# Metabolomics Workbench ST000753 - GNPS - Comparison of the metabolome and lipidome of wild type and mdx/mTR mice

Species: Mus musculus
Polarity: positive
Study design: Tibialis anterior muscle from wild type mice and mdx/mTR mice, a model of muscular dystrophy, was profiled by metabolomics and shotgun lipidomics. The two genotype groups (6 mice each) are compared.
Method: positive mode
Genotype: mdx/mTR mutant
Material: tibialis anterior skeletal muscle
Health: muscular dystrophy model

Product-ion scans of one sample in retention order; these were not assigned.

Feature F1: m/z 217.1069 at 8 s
158.008 999
98.972 891
157.013 158
59.062 124
200.088 120
175.982 114
155.065 91
173.077 84
200.131 72
187.115 52
182.117 52
180.972 52
54.987 51
115.958 50
199.034 47
137.062 45
97.987 43
114.914 36
176.011 34
154.085 34
133.972 33
74.930 33
156.934 32
111.040 32
132.983 31
83.045 31
113.052 31
158.091 30

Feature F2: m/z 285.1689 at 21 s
179.034 999
177.037 668
142.082 404
71.036 287
88.062 211
201.117 128
184.090 119
155.025 102
229.098 94
243.158 90
100.038 90
73.033 72
267.089 70
267.145 70
240.097 70
249.139 68
243.131 60
105.089 57
268.139 56
90.059 55
267.113 46
249.111 44
153.035 42
59.060 40
207.091 37
267.187 35
267.215 35
201.154 33

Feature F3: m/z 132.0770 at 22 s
90.053 999
87.054 205
114.063 198
115.047 122
72.055 88
87.077 69
86.070 57
69.044 35
58.053 33
86.094 14
57.045 11

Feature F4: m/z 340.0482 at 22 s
207.985 999
203.933 592
323.168 444
192.016 374
217.107 300
112.895 296
176.038 277
265.939 232
179.038 229
305.162 190
114.892 187
205.924 177
165.966 140
132.078 130
208.018 126
134.017 118
201.928 103
203.920 101
280.101 97
263.237 94
201.942 82
155.069 81
185.955 79
308.053 76
170.037 76
266.056 71
249.968 69
116.889 63

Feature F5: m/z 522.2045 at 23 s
201.932 999
207.985 536
363.925 451
292.879 413
275.866 344
112.894 318
242.076 301
325.117 276
424.050 228
461.921 220
381.914 217
136.942 209
365.946 204
357.856 197
317.048 192
192.009 189
357.877 189
439.855 188
281.922 186
114.894 166
283.942 162
268.832 161
210.877 148
244.080 138
276.899 135
365.905 122
207.999 115
349.796 112

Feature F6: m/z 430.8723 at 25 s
234.917 999
136.940 929
332.894 701
430.871 242

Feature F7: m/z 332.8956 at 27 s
136.940 999
234.918 666
332.895 296

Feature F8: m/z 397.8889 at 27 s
201.934 999
299.912 508
397.888 256
300.019 37
299.883 31
338.086 26
136.940 25
241.999 17
165.956 14
316.003 13
300.125 12
112.893 11

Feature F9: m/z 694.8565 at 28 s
694.857 999
596.878 650
579.535 482
498.905 431
634.816 369
316.919 336
496.895 252
234.917 231
218.942 222
596.834 215
536.831 188
176.873 186
425.135 179
318.926 177
594.887 170
332.900 168
596.982 163
414.904 148
334.903 147
416.887 139
400.893 138
438.858 130
596.907 128
136.942 125
356.850 105
220.941 103
514.883 103
340.893 92

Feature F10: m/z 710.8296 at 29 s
710.824 999
612.852 699
650.802 534
514.874 470
332.894 445
425.132 430
234.918 399
316.922 328
514.845 278
512.875 235
334.891 228
612.808 211
416.881 210
356.854 183
552.810 178
414.901 175
176.875 167
610.862 150
417.006 149
530.860 129
650.684 129
612.906 125
136.938 123
318.916 122
454.834 114
417.080 103
236.907 99
612.973 97

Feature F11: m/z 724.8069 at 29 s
332.894 999
234.919 749
626.839 686
528.854 632
626.813 380
425.141 295
626.669 267
166.949 257
136.939 235
176.874 213
626.741 194
528.834 186
430.857 161
529.084 156
664.707 150
528.767 134
626.782 133
664.827 125
112.896 118
430.883 101
566.833 92
528.802 89
528.941 89
514.854 88
316.917 86
440.737 81
430.790 80
388.747 76

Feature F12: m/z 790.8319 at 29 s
790.841 999
605.557 957
512.884 753
316.922 728
610.841 649
594.879 555
610.864 532
414.893 500
692.965 438
332.895 372
234.917 328
692.834 323
730.720 284
730.830 237
496.917 234
218.940 233
387.179 207
772.708 195
692.884 184
632.759 176
632.974 176
404.215 176
630.728 176
496.893 156
310.849 154
422.923 144
730.693 142
730.781 142

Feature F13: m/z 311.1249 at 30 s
311.124 999
114.892 106
237.112 72
209.116 58
112.896 46
136.941 35
293.207 30
294.202 30
212.868 29
236.920 22
212.844 18
293.166 18
234.912 16
266.835 15
255.117 15
293.179 13
94.929 12
153.051 10
250.939 9
293.234 9
123.077 9
209.138 9
275.195 8
176.872 8
251.021 8
95.082 8
135.079 7
255.127 7

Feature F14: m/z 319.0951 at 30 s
136.940 999
138.938 935
220.941 562
234.915 260
218.943 257
236.913 248
274.907 244
221.033 158
220.901 157
94.931 148
122.922 148
237.087 93
302.194 86
302.174 61
266.226 54
244.780 49
270.152 48
238.147 45
176.878 41

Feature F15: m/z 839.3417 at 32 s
453.166 999
425.135 487
839.337 143

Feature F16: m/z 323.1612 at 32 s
323.159 999
240.059 52
305.211 48
262.974 40
136.978 38
225.047 37
140.050 32
114.892 31
136.942 29
306.179 28
240.981 28
235.130 27
135.081 25
277.247 24
160.904 23
230.114 22
166.948 21
262.990 17
263.169 17
249.088 17
135.118 17
176.875 14
175.116 14
263.078 12
246.169 11
245.182 11
231.102 11
207.090 10

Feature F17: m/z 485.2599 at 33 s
485.267 999
71.062 306
425.129 38
387.202 20
321.121 13
425.149 11
453.261 11
387.110 11
185.016 9
99.093 9
427.167 8
305.089 7
136.941 7
453.228 6
425.059 6
387.168 6
483.696 5
483.733 5
123.118 5
284.184 5

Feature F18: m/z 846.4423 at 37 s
415.212 999
432.238 566
846.442 234
119.086 130
281.139 113
135.081 45
397.201 37
295.118 34
413.894 16

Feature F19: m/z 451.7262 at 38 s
353.061 999
434.335 615

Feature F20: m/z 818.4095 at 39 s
415.212 999
432.238 610
818.415 399
387.185 274
404.209 128
119.086 84
281.138 44
135.081 22
397.200 22
295.116 15
105.073 10

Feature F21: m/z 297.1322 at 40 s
133.064 999
149.022 830
150.026 777
297.134 659
280.163 259
206.089 235
279.223 188
105.071 124
261.217 108
205.090 92
265.179 67
109.100 54
279.125 50
279.174 43
167.069 40
151.079 38
79.054 37
279.110 34
159.125 32
107.084 32
237.172 32
121.098 28
179.149 28
279.166 26
279.234 26
279.252 26
265.214 25
256.262 25

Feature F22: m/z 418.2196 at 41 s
418.220 999
119.085 377
120.088 363
121.092 108
136.085 44
135.079 39
400.212 22
122.096 20
401.203 17
133.064 17
107.085 15
267.125 14
137.087 14
284.151 14
283.142 13
383.270 12
377.097 12
282.138 11
298.124 11
134.068 10
92.058 10
118.077 10
401.182 10
147.063 10
365.274 10
341.232 10
91.054 9
401.257 9

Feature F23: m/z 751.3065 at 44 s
437.193 999
751.307 224
337.103 200
453.169 52

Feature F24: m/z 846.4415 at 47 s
415.211 999
432.238 324
846.443 176
119.086 85
281.139 71
135.081 25
397.200 20
295.117 16

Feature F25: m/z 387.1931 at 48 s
387.194 999
331.130 874
175.015 314
370.187 309
314.123 221
275.069 98
313.125 61
231.075 51
227.046 27
105.071 26
83.051 25
327.083 17
369.189 16
258.059 16
159.113 11
257.052 11
352.195 10
176.017 9
228.050 9

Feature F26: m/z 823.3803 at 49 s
437.193 999
823.373 740
409.170 295
455.169 80
453.166 70
454.170 33
438.199 22
409.250 21
439.194 15
408.180 13

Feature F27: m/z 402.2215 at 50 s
133.065 999
251.128 771
385.203 338
339.198 51
171.117 48
367.193 46
235.132 33
367.278 28
385.283 26
321.182 23
335.264 20
105.069 18
189.127 17
119.085 17
156.093 17
217.119 16
321.207 14
335.214 14
331.269 13
88.115 13
59.064 13
225.182 11
135.080 10

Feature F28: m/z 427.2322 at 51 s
427.235 999
59.063 195
410.312 46
89.064 10
410.259 8
133.084 7
119.085 7
345.193 6
283.174 5

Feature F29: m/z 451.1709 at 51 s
451.167 999
395.101 191
331.131 146
433.157 63
377.088 59
387.191 55
337.118 42
434.183 40
175.016 33
165.032 17
321.028 16
275.066 16
231.079 12
119.083 11
147.022 11
120.087 10
339.035 10
313.127 9
433.900 9
227.045 9
117.009 7
353.216 7
339.057 6
181.020 5
369.172 5

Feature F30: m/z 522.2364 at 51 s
449.149 999
393.085 360
522.241 204
505.219 114
337.026 78
260.996 36
466.175 24
385.165 23
481.343 13
437.188 12
460.192 11
460.170 10
454.162 10
